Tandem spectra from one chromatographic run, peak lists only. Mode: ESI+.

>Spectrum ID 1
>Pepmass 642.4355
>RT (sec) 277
  mz[119.0847]=3
  mz[385.2901]=3
  mz[487.3414]=4
  mz[505.3545]=7
  mz[512.1942]=6
  mz[513.2000]=9
  mz[569.2608]=10
  mz[625.3198]=100
  mz[625.4095]=16
  mz[642.4315]=10
$$$$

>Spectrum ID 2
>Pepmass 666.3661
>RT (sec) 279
  mz[335.1766]=2
  mz[433.1545]=3
  mz[453.1217]=3
  mz[509.1837]=11
  mz[565.2469]=8
  mz[621.3091]=92
  mz[666.3668]=100
$$$$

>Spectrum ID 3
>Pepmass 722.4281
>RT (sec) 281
  mz[102.1286]=22
  mz[509.1846]=6
  mz[565.2479]=5
  mz[621.3089]=88
  mz[722.4220]=100
$$$$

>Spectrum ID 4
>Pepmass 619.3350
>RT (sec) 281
  mz[602.3550]=100
$$$$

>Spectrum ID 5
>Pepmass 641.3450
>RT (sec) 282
  mz[455.1291]=3
  mz[456.1322]=3
  mz[510.1870]=2
  mz[511.1907]=8
  mz[512.1937]=14
  mz[567.2523]=5
  mz[568.2551]=15
  mz[623.3145]=4
  mz[624.3182]=100
  mz[641.3455]=19
$$$$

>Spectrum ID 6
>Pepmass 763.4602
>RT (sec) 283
  mz[84.0844]=3
  mz[101.1058]=3
  mz[142.0977]=2
  mz[142.1358]=3
  mz[143.0821]=6
  mz[143.1180]=100
  mz[143.1543]=81
  mz[313.2698]=3
  mz[335.2579]=6
  mz[336.2550]=4
  mz[565.2405]=2
  mz[616.1801]=17
  mz[621.3203]=14
  mz[622.4890]=2
  mz[643.2868]=35
  mz[703.3006]=73
  mz[703.4110]=5
  mz[719.3180]=3
  mz[719.3613]=2
  mz[721.2838]=4
  mz[721.3291]=7
  mz[722.2452]=19
$$$$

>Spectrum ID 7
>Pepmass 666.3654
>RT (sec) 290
  mz[335.1746]=2
  mz[433.1544]=2
  mz[443.1558]=2
  mz[509.1851]=8
  mz[565.2526]=4
  mz[621.3085]=58
  mz[649.3263]=14
  mz[666.3666]=100
$$$$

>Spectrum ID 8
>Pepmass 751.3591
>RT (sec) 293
  mz[129.1047]=3
  mz[130.1661]=2
  mz[161.0980]=2
  mz[184.0739]=19
  mz[185.0804]=2
  mz[361.2374]=4
  mz[382.1757]=9
  mz[382.1910]=9
  mz[413.2787]=3
  mz[449.3246]=6
  mz[449.3517]=9
  mz[582.3401]=77
  mz[600.3525]=37
  mz[600.3931]=2
  mz[616.1846]=4
  mz[620.0199]=4
  mz[621.3139]=4
  mz[638.0304]=15
  mz[655.1346]=7
  mz[689.3463]=6
  mz[691.2320]=4
  mz[691.2516]=3
  mz[691.3897]=2
  mz[691.4305]=6
  mz[751.3635]=100
$$$$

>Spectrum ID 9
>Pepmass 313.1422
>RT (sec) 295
  mz[57.0732]=3
  mz[65.0399]=3
  mz[91.0560]=99
  mz[149.0238]=100
  mz[172.0954]=3
  mz[205.0852]=35
  mz[239.0732]=7
  mz[313.1468]=57
$$$$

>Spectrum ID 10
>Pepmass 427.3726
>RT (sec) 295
  mz[59.0643]=6
  mz[88.1127]=37
  mz[165.0876]=63
  mz[165.0951]=13
  mz[185.1108]=100
  mz[266.1816]=12
  mz[410.2885]=20
  mz[410.3400]=99
$$$$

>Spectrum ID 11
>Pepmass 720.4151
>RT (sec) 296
  mz[100.1118]=8
  mz[149.0286]=1
  mz[184.0735]=20
  mz[185.0797]=3
  mz[330.1759]=1
  mz[391.2932]=2
  mz[465.3409]=5
  mz[465.3611]=3
  mz[466.3435]=21
  mz[616.1722]=6
  mz[621.2960]=4
  mz[621.3249]=1
  mz[702.5696]=5
  mz[720.4151]=100
$$$$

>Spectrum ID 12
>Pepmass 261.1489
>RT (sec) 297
  mz[88.1147]=25
  mz[98.9750]=100
  mz[98.9832]=46
  mz[99.9753]=77
  mz[99.9815]=46
  mz[114.0623]=7
  mz[135.1138]=15
  mz[140.0016]=27
  mz[141.0029]=31
  mz[158.9976]=29
  mz[159.0314]=25
  mz[160.0036]=29
  mz[160.0292]=25
  mz[200.0278]=28
  mz[201.0248]=51
  mz[220.0572]=39
  mz[261.1468]=42
$$$$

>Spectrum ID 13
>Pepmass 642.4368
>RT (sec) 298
  mz[105.0704]=15
  mz[119.0871]=13
  mz[313.2748]=4
  mz[491.3973]=11
  mz[505.3618]=14
  mz[507.3929]=3
  mz[518.8465]=11
  mz[606.4570]=9
  mz[625.4019]=100
  mz[625.4372]=31
  mz[625.4523]=12
  mz[642.4344]=74
$$$$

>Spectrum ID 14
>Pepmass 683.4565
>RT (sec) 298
  mz[59.0632]=8
  mz[255.1329]=1
  mz[431.2010]=9
  mz[493.3766]=8
  mz[494.3905]=6
  mz[500.4320]=2
  mz[545.2764]=36
  mz[546.2794]=8
  mz[563.2784]=14
  mz[567.2565]=25
  mz[621.2548]=6
  mz[621.4229]=15
  mz[621.4405]=2
  mz[623.2503]=4
  mz[623.3083]=42
  mz[623.3363]=9
  mz[623.4194]=19
  mz[623.4537]=9
  mz[624.4367]=14
  mz[629.2495]=13
  mz[642.2924]=7
  mz[653.3298]=4
  mz[666.4555]=16
  mz[683.4593]=100
$$$$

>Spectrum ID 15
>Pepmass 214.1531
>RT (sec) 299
  mz[84.0840]=11
  mz[85.0416]=23
  mz[113.0365]=36
  mz[127.0874]=31
  mz[127.1017]=4
  mz[130.0497]=4
  mz[130.0996]=4
  mz[131.0785]=4
  mz[154.9823]=8
  mz[155.0820]=30
  mz[172.1107]=7
  mz[172.9882]=3
  mz[197.0669]=5
  mz[197.0924]=22
  mz[197.1290]=100
  mz[197.1680]=5
  mz[198.0976]=4
  mz[214.1540]=79
$$$$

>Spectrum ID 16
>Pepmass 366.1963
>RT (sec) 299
  mz[88.0771]=4
  mz[88.1149]=37
  mz[181.0674]=5
  mz[201.0430]=14
  mz[265.1515]=6
  mz[279.0900]=100
  mz[285.1836]=8
  mz[307.1338]=17
  mz[331.2000]=6
  mz[331.2424]=11
  mz[349.3188]=7
  mz[366.1941]=31
$$$$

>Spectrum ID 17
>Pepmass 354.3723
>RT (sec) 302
  mz[59.0480]=1
  mz[88.1104]=3
  mz[103.0702]=1
  mz[175.1324]=1
  mz[252.1680]=2
  mz[277.2239]=1
  mz[284.2797]=1
  mz[284.2907]=2
  mz[284.3028]=6
  mz[294.1879]=1
  mz[312.1915]=3
  mz[313.1449]=3
  mz[319.2498]=2
  mz[319.2675]=2
  mz[337.1831]=1
  mz[337.2265]=2
  mz[354.3720]=100
$$$$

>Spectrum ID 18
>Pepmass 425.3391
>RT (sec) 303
  mz[59.0692]=1
  mz[74.0954]=1
  mz[89.0628]=2
  mz[133.0856]=3
  mz[165.0877]=2
  mz[239.1552]=6
  mz[240.1533]=13
  mz[365.2675]=5
  mz[390.2633]=4
  mz[407.2278]=3
  mz[408.3464]=7
  mz[408.3859]=9
  mz[425.3401]=100
$$$$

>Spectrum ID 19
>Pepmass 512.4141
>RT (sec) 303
  mz[89.0611]=5
  mz[133.0880]=13
  mz[151.0364]=1
  mz[163.1457]=1
  mz[177.1138]=6
  mz[221.1400]=4
  mz[261.1889]=2
  mz[283.1696]=5
  mz[327.2012]=46
  mz[424.3335]=2
  mz[425.3376]=2
  mz[435.3432]=3
  mz[495.3581]=2
  mz[495.3867]=10
  mz[495.4601]=2
  mz[512.4117]=100
$$$$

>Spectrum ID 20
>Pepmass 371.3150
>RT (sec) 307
  mz[55.0569]=13
  mz[59.0642]=100
  mz[59.0916]=10
  mz[69.0713]=7
  mz[88.1149]=37
  mz[100.1149]=9
  mz[111.0466]=18
  mz[129.0494]=10
  mz[241.1792]=13
  mz[259.1843]=21
  mz[318.3287]=15
  mz[354.2059]=24
  mz[354.2941]=33
  mz[354.3898]=16
$$$$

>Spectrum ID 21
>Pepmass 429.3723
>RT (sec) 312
  mz[59.0637]=5
  mz[88.1137]=4
  mz[89.1128]=4
  mz[119.0816]=3
  mz[127.1147]=4
  mz[149.0945]=5
  mz[165.0895]=100
  mz[179.1007]=10
  mz[190.0982]=3
  mz[205.1149]=5
  mz[261.1384]=6
  mz[383.3336]=18
  mz[429.3720]=75
$$$$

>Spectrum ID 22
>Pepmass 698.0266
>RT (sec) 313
  mz[146.9822]=3
  mz[474.4675]=2
  mz[514.4583]=64
  mz[515.4614]=55
  mz[638.1570]=3
  mz[638.4502]=87
  mz[639.4530]=100
  mz[698.0217]=12
$$$$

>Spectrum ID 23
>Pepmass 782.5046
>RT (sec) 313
  mz[184.0726]=3
  mz[217.1589]=2
  mz[219.1754]=3
  mz[346.1720]=2
  mz[514.4593]=8
  mz[544.3376]=2
  mz[564.3436]=4
  mz[616.4132]=2
  mz[617.4066]=4
  mz[638.4496]=21
  mz[695.5180]=2
  mz[697.5233]=72
  mz[720.5089]=2
  mz[764.5535]=4
  mz[782.5025]=100
$$$$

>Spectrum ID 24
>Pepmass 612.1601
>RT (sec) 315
  mz[207.0323]=29
  mz[223.0633]=29
  mz[223.0781]=4
  mz[266.9986]=14
  mz[281.0502]=89
  mz[297.0829]=56
  mz[299.0622]=26
  mz[355.0668]=100
  mz[356.0659]=7
  mz[371.0983]=13
  mz[373.0732]=7
  mz[373.0981]=12
  mz[456.9994]=21
  mz[487.0553]=3
  mz[595.1309]=17
  mz[595.1445]=14
  mz[612.1662]=96
$$$$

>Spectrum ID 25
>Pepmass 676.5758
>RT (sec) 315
  mz[124.9999]=3
  mz[184.0730]=100
  mz[185.0761]=24
  mz[658.5360]=4
$$$$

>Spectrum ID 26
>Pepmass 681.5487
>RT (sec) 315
  mz[59.0624]=1
  mz[468.4742]=1
  mz[474.4659]=2
  mz[492.4781]=1
  mz[498.4857]=14
  mz[621.2946]=1
  mz[621.3184]=1
  mz[622.3513]=2
  mz[622.4772]=24
  mz[664.4541]=1
  mz[681.5506]=100
$$$$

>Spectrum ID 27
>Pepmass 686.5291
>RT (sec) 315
  mz[184.0733]=41
  mz[474.4561]=5
  mz[474.4725]=3
  mz[514.4593]=27
  mz[545.4467]=13
  mz[636.4275]=3
  mz[638.4508]=38
  mz[639.4509]=5
  mz[645.3037]=10
  mz[669.4189]=6
  mz[675.5400]=100
  mz[676.5394]=22
  mz[686.5212]=21
$$$$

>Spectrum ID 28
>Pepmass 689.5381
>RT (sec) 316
  mz[133.0885]=5
  mz[146.9786]=2
  mz[177.1076]=4
  mz[184.0782]=3
  mz[327.1990]=2
  mz[498.4856]=3
  mz[498.5027]=2
  mz[503.2975]=9
  mz[504.3124]=15
  mz[514.4573]=25
  mz[515.4640]=3
  mz[621.3389]=7
  mz[622.4388]=5
  mz[622.4819]=37
  mz[638.4391]=10
  mz[638.4584]=34
  mz[671.5222]=7
  mz[672.4551]=7
  mz[672.4808]=3
  mz[681.5555]=100
  mz[682.5482]=10
$$$$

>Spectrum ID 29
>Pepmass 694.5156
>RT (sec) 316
  mz[74.0965]=5
  mz[184.0729]=1
  mz[219.1746]=9
  mz[220.1754]=5
  mz[252.2357]=2
  mz[253.2526]=2
  mz[280.2690]=4
  mz[386.9975]=2
  mz[448.7695]=1
  mz[448.7826]=4
  mz[474.4696]=8
  mz[492.4567]=4
  mz[492.4815]=7
  mz[492.4979]=3
  mz[579.5291]=37
  mz[621.3442]=17
  mz[621.3846]=1
  mz[649.3193]=2
  mz[654.4152]=1
  mz[659.3544]=1
  mz[664.9871]=7
  mz[694.5159]=100
$$$$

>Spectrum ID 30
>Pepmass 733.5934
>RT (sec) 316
  mz[184.0738]=44
  mz[429.3752]=10
  mz[548.3427]=8
  mz[675.5407]=100
  mz[697.5104]=3
  mz[733.5882]=38
$$$$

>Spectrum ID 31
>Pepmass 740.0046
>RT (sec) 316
  mz[88.1114]=6
  mz[514.4592]=13
  mz[514.4871]=3
  mz[515.4528]=4
  mz[550.4858]=7
  mz[551.4955]=12
  mz[616.3882]=3
  mz[616.4088]=14
  mz[617.4067]=4
  mz[638.4510]=22
  mz[639.4344]=4
  mz[639.4612]=3
  mz[639.4826]=3
  mz[697.5267]=100
  mz[697.5644]=3
  mz[698.5080]=8
  mz[698.5281]=11
  mz[698.5487]=5
  mz[719.5079]=9
$$$$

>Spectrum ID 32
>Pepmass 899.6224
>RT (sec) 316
  mz[100.1109]=15
  mz[104.1054]=5
  mz[514.4631]=3
  mz[627.5375]=3
  mz[645.3351]=6
  mz[697.5249]=33
  mz[697.5532]=3
  mz[698.5497]=12
  mz[795.4775]=43
  mz[795.5145]=6
  mz[795.5400]=6
  mz[837.4111]=13
  mz[839.4642]=23
  mz[841.4799]=13
  mz[899.6210]=100
$$$$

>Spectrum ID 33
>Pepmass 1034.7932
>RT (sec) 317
  mz[514.4535]=15
  mz[638.4390]=8
  mz[638.4551]=16
  mz[643.3341]=16
  mz[643.3515]=14
  mz[644.3438]=50
  mz[697.5143]=100
  mz[697.5644]=8
  mz[698.5242]=20
  mz[981.7513]=3
$$$$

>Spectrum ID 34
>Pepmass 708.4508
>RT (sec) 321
  mz[88.1131]=100
  mz[524.5022]=7
  mz[525.5042]=51
  mz[593.5134]=15
  mz[621.3046]=9
  mz[621.3460]=66
  mz[648.4990]=14
  mz[649.4941]=72
$$$$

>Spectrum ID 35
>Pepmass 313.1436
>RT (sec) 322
  mz[65.0392]=4
  mz[88.1153]=3
  mz[91.0556]=60
  mz[121.0289]=5
  mz[149.0222]=100
  mz[179.1058]=4
  mz[205.0853]=29
  mz[239.0712]=8
  mz[240.1631]=5
  mz[271.1422]=8
  mz[271.1649]=4
  mz[277.2168]=2
  mz[278.2094]=5
  mz[295.1994]=5
  mz[296.1848]=5
  mz[313.1412]=46
$$$$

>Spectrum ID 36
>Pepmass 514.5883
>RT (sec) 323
  mz[88.0769]=1
  mz[88.1144]=15
  mz[100.1134]=3
  mz[133.0824]=3
  mz[329.2095]=4
  mz[413.2624]=1
  mz[433.3884]=2
  mz[454.3992]=9
  mz[496.4187]=3
  mz[497.3994]=7
  mz[497.4286]=3
  mz[514.5883]=100
$$$$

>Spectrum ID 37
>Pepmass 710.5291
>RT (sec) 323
  mz[88.1160]=3
  mz[184.0779]=2
  mz[514.4545]=10
  mz[514.4695]=5
  mz[540.4658]=15
  mz[638.4447]=31
  mz[638.4823]=2
  mz[639.4464]=3
  mz[664.4657]=17
  mz[665.4545]=5
  mz[665.4849]=2
  mz[697.5192]=100
  mz[698.5107]=2
  mz[698.5287]=13
  mz[710.5251]=72
$$$$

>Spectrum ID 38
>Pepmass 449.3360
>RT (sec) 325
  mz[59.0634]=100
  mz[149.0177]=2
  mz[151.0260]=3
  mz[165.0897]=10
  mz[166.0936]=4
  mz[419.2299]=4
  mz[431.3822]=51
$$$$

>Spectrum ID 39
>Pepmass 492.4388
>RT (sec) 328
  mz[60.0822]=2
  mz[88.1136]=6
  mz[100.1115]=5
  mz[101.1152]=4
  mz[102.1281]=100
  mz[149.0205]=3
  mz[163.1061]=2
  mz[165.0892]=8
  mz[205.1233]=4
  mz[251.0473]=10
  mz[307.1117]=23
  mz[325.2105]=5
  mz[363.1716]=44
  mz[391.2784]=3
  mz[397.0727]=4
  mz[419.2332]=31
  mz[429.3711]=65
  mz[447.3393]=4
  mz[447.3619]=8
  mz[475.1794]=7
  mz[475.2975]=66
  mz[475.3610]=3
$$$$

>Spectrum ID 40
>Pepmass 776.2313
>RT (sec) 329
  mz[184.0729]=7
  mz[185.0738]=1
  mz[207.0346]=2
  mz[221.0870]=1
  mz[223.0603]=7
  mz[266.9977]=4
  mz[281.0504]=14
  mz[297.0826]=7
  mz[341.0156]=13
  mz[355.0691]=34
  mz[371.1025]=30
  mz[389.1174]=1
  mz[415.0377]=3
  mz[429.0864]=18
  mz[445.1238]=18
  mz[503.1093]=11
  mz[519.1398]=5
  mz[593.4282]=1
  mz[593.4568]=1
  mz[616.1750]=3
  mz[617.1879]=3
  mz[638.1587]=2
  mz[717.4476]=6
  mz[723.5341]=1
  mz[725.1747]=2
  mz[741.1636]=3
  mz[741.1959]=9
  mz[776.2291]=100
$$$$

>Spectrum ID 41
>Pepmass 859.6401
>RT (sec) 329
  mz[59.0645]=2
  mz[301.1409]=2
  mz[413.2654]=100
  mz[469.3292]=9
  mz[469.3663]=14
  mz[723.5416]=2
  mz[797.4766]=6
  mz[799.4576]=2
  mz[799.4928]=2
  mz[799.5406]=4
$$$$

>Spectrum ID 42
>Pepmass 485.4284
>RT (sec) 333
  mz[59.0619]=33
  mz[88.1125]=22
  mz[173.0765]=5
  mz[485.4341]=100
$$$$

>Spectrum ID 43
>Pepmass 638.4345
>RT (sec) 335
  mz[88.1141]=22
  mz[223.0578]=1
  mz[271.2045]=2
  mz[279.1142]=2
  mz[335.1739]=2
  mz[397.0604]=1
  mz[453.1275]=3
  mz[509.1800]=9
  mz[565.2461]=6
  mz[621.3111]=40
  mz[638.4306]=100
$$$$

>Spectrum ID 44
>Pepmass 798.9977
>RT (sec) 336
  mz[184.0713]=100
  mz[219.1758]=8
  mz[279.1626]=27
  mz[391.2705]=21
  mz[459.2452]=23
  mz[613.5026]=27
$$$$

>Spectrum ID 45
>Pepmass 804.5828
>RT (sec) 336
  mz[184.0729]=22
  mz[219.1746]=88
  mz[220.1777]=100
  mz[221.1814]=40
  mz[222.1843]=7
  mz[731.4767]=6
  mz[786.5936]=2
  mz[787.5331]=40
$$$$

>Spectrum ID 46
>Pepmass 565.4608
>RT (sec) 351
  mz[59.0643]=34
  mz[120.9955]=32
  mz[121.9949]=3
  mz[168.1850]=7
  mz[193.0139]=12
  mz[194.0145]=12
  mz[211.0336]=18
  mz[289.1841]=26
  mz[290.1759]=9
  mz[290.1927]=9
  mz[362.2204]=14
  mz[379.2121]=7
  mz[380.2187]=17
  mz[429.3672]=17
  mz[429.3779]=17
  mz[489.3746]=27
  mz[489.3958]=61
  mz[548.4034]=100
  mz[548.4446]=17
  mz[550.4170]=29
  mz[550.4501]=8
$$$$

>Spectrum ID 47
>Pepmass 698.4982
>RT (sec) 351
  mz[85.1003]=1
  mz[97.0995]=1
  mz[119.0857]=15
  mz[267.2674]=9
  mz[295.1026]=3
  mz[413.3055]=2
  mz[413.3320]=18
  mz[515.4498]=5
  mz[529.3862]=21
  mz[545.3755]=4
  mz[547.4039]=39
  mz[594.1664]=5
  mz[638.1556]=18
  mz[639.4334]=4
  mz[639.4655]=3
  mz[647.4384]=11
  mz[653.4501]=1
  mz[681.4268]=2
  mz[681.4630]=33
  mz[681.4870]=14
  mz[698.5077]=100
$$$$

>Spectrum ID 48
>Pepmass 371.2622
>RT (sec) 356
  mz[59.0642]=16
  mz[60.0448]=5
  mz[88.1150]=2
  mz[118.9258]=2
  mz[129.0544]=2
  mz[162.9481]=7
  mz[199.1349]=4
  mz[240.0311]=4
  mz[241.1674]=1
  mz[264.2669]=5
  mz[264.2811]=4
  mz[294.2080]=2
  mz[362.2413]=7
  mz[362.2563]=39
  mz[371.2674]=100
$$$$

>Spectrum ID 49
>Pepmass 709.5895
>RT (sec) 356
  mz[184.0749]=2
  mz[496.5149]=2
  mz[502.5031]=1
  mz[526.5176]=13
  mz[650.5066]=28
  mz[709.5827]=100
$$$$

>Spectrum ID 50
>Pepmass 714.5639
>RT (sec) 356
  mz[184.0726]=31
  mz[502.5070]=2
  mz[520.5195]=2
  mz[542.4918]=16
  mz[543.4967]=2
  mz[573.4850]=11
  mz[666.4808]=34
  mz[667.4800]=3
  mz[703.5756]=100
  mz[704.5763]=17
  mz[714.5609]=30
$$$$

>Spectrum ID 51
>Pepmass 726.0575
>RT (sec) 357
  mz[146.9811]=3
  mz[520.5070]=3
  mz[542.4907]=57
  mz[543.4945]=55
  mz[666.4836]=71
  mz[667.4876]=100
  mz[726.0581]=9
$$$$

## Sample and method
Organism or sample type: Homo sapiens
Clinical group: control (non-SIDS death)
Method: positive mode
Material: postmortem serum
Study: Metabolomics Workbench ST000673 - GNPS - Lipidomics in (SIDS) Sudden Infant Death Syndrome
